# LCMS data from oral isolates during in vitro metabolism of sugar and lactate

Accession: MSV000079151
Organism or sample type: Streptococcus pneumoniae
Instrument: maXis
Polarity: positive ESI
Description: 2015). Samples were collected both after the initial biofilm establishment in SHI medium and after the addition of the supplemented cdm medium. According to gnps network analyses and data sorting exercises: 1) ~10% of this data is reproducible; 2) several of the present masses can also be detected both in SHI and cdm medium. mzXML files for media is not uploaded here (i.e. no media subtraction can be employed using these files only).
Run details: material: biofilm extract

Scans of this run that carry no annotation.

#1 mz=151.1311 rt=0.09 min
strong (>30%): 135.1037 134.0960
medium (5-30%): 151.1306 148.1092 136.1064 120.0812
weak (<5%): 133.0146 132.0912 132.0112 119.0720 119.0577 118.0674 110.9780 107.0727 106.0655 106.0032 95.0690 91.0516

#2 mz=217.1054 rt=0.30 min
strong (>30%): 217.1051
medium (5-30%): 195.1329 192.9843 188.9743 185.0138 182.9629 180.9575 174.9877 161.9997 158.0322 143.9617 134.9450 133.9290 132.0066 128.9512 113.9624 112.0541 98.9746

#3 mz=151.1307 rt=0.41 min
strong (>30%): 135.1030
medium (5-30%): 151.1300 136.1069 134.0962 132.0003 120.0804
weak (<5%): 149.0710 136.0594 135.1294 134.9566 134.0606 122.0965 110.0129 107.0735 105.0709 104.0087 102.9721 96.9986

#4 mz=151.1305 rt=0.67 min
strong (>30%): 135.1031 134.0959
medium (5-30%): 151.1305 136.1056 120.0798 110.9762
weak (<5%): 149.0176 137.1480 135.1331 134.0011 132.0045 125.0689 119.0721 111.0620 108.0850 107.0756 104.0493 90.9795

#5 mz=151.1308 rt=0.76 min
strong (>30%): 135.1041 134.0959
medium (5-30%): 151.1302 136.1227 136.1057 134.0748 120.0779
weak (<5%): 149.0612 134.9403 132.0065 130.0065 122.0985 119.0721 118.0608 117.0574 110.0069 107.0879 94.0614

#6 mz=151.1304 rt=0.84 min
strong (>30%): 135.1026 134.0957
medium (5-30%): 151.1320 136.1290 136.1075 131.9990 130.9704 122.0943 120.0807 118.0608 117.0693 109.0970
weak (<5%): 148.1103 126.1305 121.0836 107.0693 88.9051

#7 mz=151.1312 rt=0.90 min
strong (>30%): 135.1035 134.0958
medium (5-30%): 151.1317 149.0613 148.1116 136.1064 132.0018 128.0150 121.0815 120.0780 119.0186 118.0652 117.0596 113.9624 107.0632 106.0627
weak (<5%): 131.0001 94.0614

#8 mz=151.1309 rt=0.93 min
strong (>30%): 136.1069 135.1030 134.0960
medium (5-30%): 151.1272 132.0019 128.1118 125.0554 122.0997 121.0841 120.0750 115.9983 110.0115
weak (<5%): 111.0137

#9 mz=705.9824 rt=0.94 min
strong (>30%): 644.0109
medium (5-30%): 646.0157 633.8993 629.7471 622.0532 622.0121 621.5781 602.0430 562.0031 495.9921 445.8423 443.1569 416.9725 325.1628 321.9767 268.8006 213.1596 163.9713

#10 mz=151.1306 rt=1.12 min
strong (>30%): 151.1311 135.1037 134.0953
medium (5-30%): 139.0893 137.0385 136.1036 134.9566 133.0973 132.0052 128.0128 122.0184 120.0806 110.0053 108.0933
weak (<5%): 137.1130

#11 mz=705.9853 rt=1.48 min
strong (>30%): 644.0075
medium (5-30%): 705.9944 685.9612 650.5224 645.0131 644.1323 642.8095 622.0315 618.5650 616.0629 570.5135 552.4523 489.8592 468.0136 365.1298 349.9201 206.9639 188.0097

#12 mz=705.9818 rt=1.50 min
strong (>30%): 644.0078
medium (5-30%): 705.9736 648.4227 648.0275 645.0231 626.4205 622.0150 602.0149 597.5710 582.9304 540.0127 472.9262 447.9207 430.5286 420.4667 409.4519 362.9995 276.9868

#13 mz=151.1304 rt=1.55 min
strong (>30%): 136.1071 135.1031 134.0954
medium (5-30%): 151.1275 138.9978 136.9546 135.1393 134.0633 132.9981 132.0023 128.9806 122.0966 122.0580 120.0830 106.0668 104.0070 97.9890 95.0833

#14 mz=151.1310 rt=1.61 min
strong (>30%): 151.1294 136.1049 135.1040 134.0953
medium (5-30%): 149.1148 148.1104 132.0775 132.0026 131.0024 122.1020 121.0860 120.0794 120.0260 119.0729 115.9576 110.0074 93.0623

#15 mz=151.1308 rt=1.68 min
strong (>30%): 151.1295 135.1030 134.0973
medium (5-30%): 137.1154 136.1070 132.0020 128.9806 122.1000 120.0784 119.0708
weak (<5%): 136.1406

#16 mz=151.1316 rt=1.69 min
strong (>30%): 151.1301 136.1092 135.1035
medium (5-30%): 137.0245 136.1778 134.9798 134.0933 133.0009 132.0022 128.9945 120.0789 119.0686 118.0630 115.0550 110.0074 107.0735 93.0700 92.0533

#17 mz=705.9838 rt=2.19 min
strong (>30%): 645.0128 644.0097
medium (5-30%): 705.9817 685.9562 622.0273 602.0232 601.4647 595.5344 580.5016 563.4905 541.0095 455.9850 449.7633 446.8768 433.5194 419.9609 401.2977 370.0904

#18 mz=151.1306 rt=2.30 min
strong (>30%): 151.1302 135.1047 134.0957
medium (5-30%): 149.1221 148.1152 137.1109 136.1093 132.0797 131.9928 130.9591 122.1024 120.0849 119.0751 108.0726 106.0629 104.0087 97.9890 94.0595

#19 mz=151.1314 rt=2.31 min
strong (>30%): 135.1037 134.0956
medium (5-30%): 151.1303 149.1269 136.1096 132.0032 123.0053 122.0998 121.0859 120.0789 117.0726 97.9634
weak (<5%): 135.9410 122.0206 116.9316 110.0074 107.0879 92.0456

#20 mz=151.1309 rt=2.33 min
strong (>30%): 151.1275 135.1038 134.0958 132.0036
medium (5-30%): 137.1084 136.1075 135.1648 135.1324 135.0005 133.0024 128.9445 124.0116 121.0289 120.0827 111.0053 110.9760 110.0115 105.0281

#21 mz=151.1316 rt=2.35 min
strong (>30%): 135.1029 134.0965
medium (5-30%): 151.1291 148.9763 135.9712 134.9450 131.9991 120.0813 110.0094 108.0850 91.0516
weak (<5%): 133.0054 112.0014

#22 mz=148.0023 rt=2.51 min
strong (>30%): 135.1034 134.0972
medium (5-30%): 133.9574 132.0043 128.9512 126.9993 124.0171 120.0796 116.9864 110.9948 106.0637 106.0033 103.0529 88.0142

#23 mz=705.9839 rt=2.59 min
strong (>30%): 645.0099 644.0110
medium (5-30%): 665.9221 646.0026 644.1447 641.4934 634.1401 622.0316 619.9470 602.0177 561.0413 511.9510 483.0075 439.4278 412.9712 337.0954 328.7364 143.0343

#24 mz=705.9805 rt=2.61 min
strong (>30%): 644.0154
medium (5-30%): 705.9840 660.1771 647.0197 645.0051 641.9370 622.0348 619.9617 610.3708 520.0068 506.9377 477.9992 435.0415 428.8907 415.9409 406.0480 364.4456 302.9882

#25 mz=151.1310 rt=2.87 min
strong (>30%): 135.1034 134.0950
medium (5-30%): 151.1285 136.1078 131.0365 128.0172 122.0983 120.0808 108.9890 103.0589
weak (<5%): 143.0557 135.9294 134.9358 131.9985 122.0601 121.0836 116.9326 116.0519

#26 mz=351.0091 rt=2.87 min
strong (>30%): 349.1830
medium (5-30%): 348.1094 331.2308 329.2380 308.2592 303.1302 296.0479 292.2047 281.9406 261.0137 247.9346 241.0852 240.9863 211.0640 164.0172 139.0728 127.0284 126.0545

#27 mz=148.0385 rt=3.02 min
strong (>30%): 135.1039 134.0971
medium (5-30%): 143.9952 132.0020 124.0094 120.0771 116.9305 111.0494 106.0627 106.0025

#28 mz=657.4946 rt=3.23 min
strong (>30%): 622.0211 615.8061 593.7920 587.9818 583.9591 564.1567 534.8840 505.1425 502.8682 485.8151 482.8893 480.9145 467.0927 401.2498 335.2635 263.3210

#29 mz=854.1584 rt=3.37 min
strong (>30%): 644.0070
medium (5-30%): 850.9933 837.9629 827.9456 819.7996 807.9825 778.8571 749.4199 743.1350 713.6854 650.0712 646.0230 622.0149 570.4284 522.7747 510.0257 503.5383 378.0081

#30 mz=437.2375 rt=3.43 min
strong (>30%): 437.2323
medium (5-30%): 417.2287 406.0240 403.0339 378.4221 360.3501 328.0403 323.1778 320.9777 318.1031 315.8779 311.9919 299.8854 279.9759 261.0138 228.9162 161.9542 143.9402
